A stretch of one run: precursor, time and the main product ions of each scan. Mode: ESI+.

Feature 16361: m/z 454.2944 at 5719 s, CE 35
202.1254 <28>
203.1230 <6>
207.1313 <12>
208.2394 <4>
209.2113 <6>
211.1185 <7>
225.1945 <16>
227.1775 <14>
228.1550 <6>
235.2828 <4>
245.1928 <5>
253.0307 <49>
254.1564 <12>
270.2545 <7>
380.2976 <18>
381.2891 <13>
391.2190 <5>
392.3722 <5>
394.2971 <5>
422.2877 <100>
423.4402 <63>
426.3629 <7>
436.3065 <19>
437.3224 <25>

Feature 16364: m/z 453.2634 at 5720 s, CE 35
211.2469 <5>
243.0905 <73>
257.1709 <16>
263.2870 <7>
311.2754 <8>
313.2737 <6>
343.2404 <5>
403.3391 <5>
407.2751 <7>
417.2283 <5>
421.2623 <53>
435.3574 <100>

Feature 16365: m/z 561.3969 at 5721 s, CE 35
273.2567 <28>
310.8931 <10>
317.3527 <10>
331.1507 <51>
333.3103 <11>
352.3366 <18>
373.1146 <8>
385.3514 <13>
389.3535 <100>
393.3580 <13>
394.4333 <17>
427.5176 <14>
429.4903 <9>
431.4377 <8>
447.4529 <54>
448.5076 <19>
473.3843 <9>
475.3341 <8>
485.4689 <16>
487.2780 <13>
489.2752 <8>
499.3903 <9>
500.5044 <8>
502.7414 <16>
503.5519 <29>
505.5801 <13>
515.4148 <16>
516.4398 <9>
517.3832 <21>
519.4482 <7>
525.7377 <8>
526.7177 <8>
529.2675 <13>
542.4124 <44>
543.4310 <81>
544.6363 <7>

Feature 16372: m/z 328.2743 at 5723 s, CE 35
128.8827 <10>
143.0722 <6>
155.0547 <6>
183.1624 <5>
198.0937 <6>
199.1283 <12>
213.1449 <9>
214.1695 <6>
227.1354 <9>
228.1635 <6>
249.0992 <9>
250.1281 <6>
268.2415 <81>
281.3132 <5>
284.2463 <5>
285.2896 <6>
291.2460 <5>
292.2870 <6>
299.2579 <7>
300.3207 <5>
309.2686 <100>
310.2839 <91>

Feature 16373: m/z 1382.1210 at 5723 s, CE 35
929.7072 <78>
972.8597 <21>
982.3165 <28>
1115.9758 <100>
1116.7899 <15>
1146.2399 <47>
1227.7004 <72>
1265.2358 <13>
1269.3030 <31>
1294.0972 <22>

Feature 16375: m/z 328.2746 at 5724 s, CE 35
111.0214 <4>
128.9435 <8>
143.0209 <6>
155.0706 <5>
169.0848 <4>
199.0898 <8>
213.2550 <10>
227.0378 <9>
249.2571 <10>
250.2764 <4>
268.2877 <71>
281.2733 <5>
284.2422 <4>
285.3254 <7>
286.2885 <8>
291.2696 <5>
292.2308 <4>
300.2115 <6>
309.2873 <100>
310.3317 <70>

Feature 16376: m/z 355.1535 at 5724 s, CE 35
219.0926 <14>
267.0251 <15>
287.1056 <100>
312.7781 <4>
313.7526 <16>
336.3251 <22>
337.3360 <21>

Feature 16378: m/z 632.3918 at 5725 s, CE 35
491.4493 <44>
613.6186 <25>
614.4175 <100>

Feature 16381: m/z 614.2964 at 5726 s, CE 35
220.9165 <12>
225.0476 <9>
237.2297 <11>
334.2369 <13>
352.3398 <14>
365.2906 <10>
391.1566 <12>
409.1980 <11>
411.3650 <10>
423.3052 <11>
429.0792 <10>
477.4913 <10>
481.4987 <11>
483.2354 <9>
500.8144 <11>
509.5703 <28>
510.2786 <10>
522.7163 <12>
525.6050 <33>
526.5947 <12>
527.3356 <11>
539.5561 <18>
549.6026 <17>
553.4505 <20>
555.4828 <15>
567.5888 <52>
568.7243 <20>
572.0257 <10>
578.4511 <16>
581.5224 <10>
582.8645 <20>
585.5448 <20>
594.8947 <15>
595.5338 <87>
596.4709 <100>
597.4638 <43>

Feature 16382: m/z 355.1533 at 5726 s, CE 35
218.9941 <16>
266.9984 <11>
287.0962 <100>
313.2575 <7>
313.9710 <9>
331.1706 <4>
336.3434 <17>
337.3062 <20>

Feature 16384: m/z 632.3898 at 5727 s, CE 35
491.5430 <51>
613.8596 <45>
614.5518 <100>

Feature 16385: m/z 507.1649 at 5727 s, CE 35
150.1200 <5>
161.0634 <7>
165.0622 <52>
177.1297 <4>
193.0768 <100>
299.1827 <5>
423.0471 <4>
447.1404 <8>
448.5356 <5>
449.4912 <8>
463.4103 <5>
479.3379 <5>
488.4154 <15>
489.3530 <20>

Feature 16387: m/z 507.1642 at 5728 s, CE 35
165.1289 <50>
177.0370 <6>
178.0379 <4>
193.0760 <100>
299.2421 <7>
381.3295 <5>
419.3778 <5>
447.2564 <8>
449.4191 <6>
461.4806 <4>
471.0132 <5>
488.4634 <7>
489.4413 <17>

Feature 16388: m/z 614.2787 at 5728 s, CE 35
307.3027 <12>
327.1057 <9>
331.2600 <13>
350.3752 <10>
352.3303 <9>
367.2466 <9>
369.4532 <24>
397.4442 <10>
415.2668 <9>
417.3082 <18>
425.0897 <22>
441.2825 <24>
451.3980 <9>
463.7400 <9>
483.3610 <29>
484.5449 <9>
486.6805 <9>
489.3685 <9>
508.4025 <10>
545.5188 <17>
553.5934 <28>
554.4933 <16>
555.2708 <12>
564.3867 <10>
567.5672 <33>
568.4941 <21>
569.4573 <11>
570.3401 <12>
576.0441 <10>
578.1091 <9>
579.0683 <19>
583.2022 <9>
586.5058 <15>
595.4165 <100>
596.4698 <58>
597.4250 <50>

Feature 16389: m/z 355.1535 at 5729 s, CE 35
218.9908 <13>
267.0396 <10>
287.0685 <100>
331.1968 <5>
336.2470 <17>
337.2418 <15>

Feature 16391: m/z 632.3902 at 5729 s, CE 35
491.5351 <63>
571.5114 <5>
613.8511 <57>
614.6258 <100>

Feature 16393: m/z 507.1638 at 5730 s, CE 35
150.0645 <5>
161.0423 <5>
165.0983 <60>
193.0058 <100>
299.1956 <7>
447.4532 <7>
449.3488 <5>
479.4229 <4>
488.5510 <17>
489.5587 <18>

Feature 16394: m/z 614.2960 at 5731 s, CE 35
281.1673 <18>
329.3135 <17>
334.2455 <37>
335.3671 <16>
352.1188 <32>
353.1893 <22>
359.4205 <18>
409.2270 <25>
415.2525 <16>
425.3458 <23>
426.2494 <16>
441.5114 <18>
443.0015 <18>
457.0791 <26>
467.5235 <18>
483.3324 <16>
514.5380 <18>
525.3718 <17>
534.2482 <19>
539.2612 <20>
551.5081 <21>
554.4129 <20>
555.4722 <23>
556.5408 <19>
565.2145 <20>
567.1979 <32>
567.8890 <37>
568.6850 <30>
577.4164 <21>
578.4807 <27>
581.5082 <35>
586.7242 <31>
595.3581 <100>
596.4443 <93>
597.4161 <46>
614.2950 <26>

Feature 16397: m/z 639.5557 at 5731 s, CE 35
187.0779 <7>
201.1334 <5>
205.0726 <10>
219.0043 <12>
249.2354 <6>
303.0359 <6>
331.3682 <5>
369.3129 <14>
370.2983 <8>
371.3222 <16>
372.3634 <6>
373.2845 <5>
375.3523 <6>
387.2645 <38>
388.1771 <12>
389.2487 <100>
390.3787 <20>
406.2831 <15>
407.1466 <45>
408.0406 <12>
430.3817 <9>
514.5507 <5>
553.6028 <7>
554.6050 <9>
580.6570 <10>
581.4641 <7>
594.3403 <5>
595.5143 <7>
603.6754 <5>
604.5854 <6>
608.2263 <13>
611.6695 <25>
612.5744 <8>
621.4979 <77>
622.5634 <57>
623.5368 <14>

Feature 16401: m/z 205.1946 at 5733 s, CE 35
81.0263 <5>
95.0595 <19>
107.0498 <7>
109.0597 <24>
121.0076 <22>
123.1002 <10>
135.0049 <37>
149.0584 <100>
163.1596 <12>
177.1291 <4>

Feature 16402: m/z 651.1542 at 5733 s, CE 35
271.0536 <100>
433.2736 <5>
475.3423 <4>
509.4666 <5>
519.2648 <67>
565.1581 <5>
632.4687 <16>
633.6674 <12>

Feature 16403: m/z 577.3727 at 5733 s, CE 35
222.8770 <9>
239.2207 <7>
317.0953 <8>
363.2498 <7>
373.0786 <7>
379.3969 <9>
393.2589 <8>
403.0891 <8>
407.3187 <13>
419.3566 <12>
441.8577 <6>
443.3376 <7>
446.7059 <7>
447.3932 <22>
457.3506 <6>
475.9236 <7>
477.4886 <7>
479.5565 <9>
485.4096 <15>
489.5616 <10>
502.3860 <7>
503.5517 <24>
515.4791 <8>
517.0005 <15>
517.8377 <13>
519.1442 <20>
521.4361 <6>
531.3226 <20>
532.2209 <7>
533.4824 <20>
541.5969 <24>
544.8439 <9>
549.4470 <11>
558.5483 <54>
559.5484 <100>
560.5043 <10>

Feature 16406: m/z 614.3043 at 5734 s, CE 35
295.2399 <9>
334.2954 <12>
337.1871 <10>
350.8948 <14>
352.2629 <31>
405.3471 <10>
415.3290 <15>
439.3619 <12>
441.2774 <12>
485.2234 <11>
499.4702 <10>
513.6804 <9>
515.5831 <16>
523.4606 <9>
525.3117 <19>
527.6329 <11>
530.5522 <10>
539.4068 <16>
540.5186 <16>
543.4076 <11>
553.5006 <12>
555.5685 <28>
557.3727 <9>
558.7625 <9>
567.5528 <35>
568.5004 <20>
569.5782 <25>
570.5319 <12>
577.4041 <10>
578.3133 <15>
579.5206 <11>
581.6086 <13>
585.4523 <10>
595.4376 <100>
596.5978 <94>
597.5008 <40>

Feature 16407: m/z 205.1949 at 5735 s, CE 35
81.0077 <4>
95.0620 <18>
106.9890 <6>
109.0908 <25>
121.0226 <18>
123.1425 <11>
135.0194 <38>
149.0744 <100>
163.1197 <12>

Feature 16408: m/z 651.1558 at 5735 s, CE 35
271.1497 <100>
433.0951 <7>
509.4517 <9>
519.1641 <67>
565.2580 <5>
632.6068 <19>
633.5769 <16>

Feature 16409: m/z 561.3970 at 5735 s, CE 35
273.2889 <11>
332.2360 <10>
333.2681 <6>
334.3502 <7>
385.3587 <9>
387.3459 <13>
389.3587 <100>
390.4299 <28>
419.3174 <7>
427.4468 <17>
428.3676 <15>
429.2929 <10>
446.7131 <8>
447.5251 <30>
448.4525 <18>
473.4993 <9>
474.6565 <8>
485.4732 <8>
495.3049 <6>
498.8338 <8>
503.5023 <21>
504.4062 <10>
505.3635 <8>
506.4444 <9>
515.7798 <7>
526.4490 <7>
530.3256 <12>
543.5110 <46>
544.4053 <45>
545.3774 <15>

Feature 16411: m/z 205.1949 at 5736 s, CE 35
81.0705 <5>
94.9942 <22>
107.0905 <6>
108.9810 <26>
121.0309 <21>
123.0621 <11>
135.0335 <36>
149.0507 <100>
163.0959 <12>
187.0695 <4>

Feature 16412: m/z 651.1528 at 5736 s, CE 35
271.0672 <100>
433.1733 <9>
475.1287 <4>
509.3924 <4>
519.1678 <72>
565.1466 <7>
591.4225 <8>
632.6569 <18>
633.5764 <16>

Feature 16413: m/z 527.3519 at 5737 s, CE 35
243.1866 <7>
251.1558 <8>
259.0917 <7>
321.3995 <7>
329.2610 <7>
341.2375 <16>
343.3392 <14>
345.3508 <7>
355.3923 <8>
357.3060 <13>
359.3181 <10>
369.2779 <15>
373.3168 <7>
383.4124 <13>
387.2719 <7>
397.3800 <8>
399.4242 <10>
401.3589 <16>
409.3840 <8>
411.3995 <9>
429.4976 <13>
439.4301 <14>
453.2023 <8>
454.2852 <11>
467.4775 <100>
468.6589 <9>
469.4709 <10>
483.4189 <8>
485.4271 <96>
495.4624 <7>
497.7150 <7>
498.5193 <18>
499.4587 <23>
508.6192 <28>
509.5062 <56>
510.3509 <8>

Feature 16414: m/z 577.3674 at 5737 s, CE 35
277.3318 <6>
297.2108 <13>
315.3326 <7>
369.3055 <6>
371.2244 <13>
372.4040 <8>
387.1491 <11>
391.3657 <7>
407.4692 <7>
408.2030 <6>
447.2866 <22>
448.3256 <9>
465.6835 <8>
477.5166 <7>
481.7078 <10>
485.5242 <15>
489.4150 <8>
503.5179 <16>
505.2244 <13>
515.3801 <6>
516.3802 <8>
517.5778 <19>
518.6652 <13>
519.4258 <19>
530.5169 <7>
531.5585 <20>
532.6216 <8>
533.4669 <9>
541.0962 <7>
541.7896 <7>
545.3567 <10>
547.7080 <10>
548.5519 <10>
558.4772 <45>
559.4457 <100>
560.5330 <7>

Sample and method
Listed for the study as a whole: Petroselinum crispum, blank sample
Instrument: LTQ-FT (Thermo Fisher Scientific)
Sample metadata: treatment: cultivation shelf grown; organism: Petroselinum crispum; cultivar: Paramount; tissue: root
Dataset: LC-MS analysis of parsley
Repository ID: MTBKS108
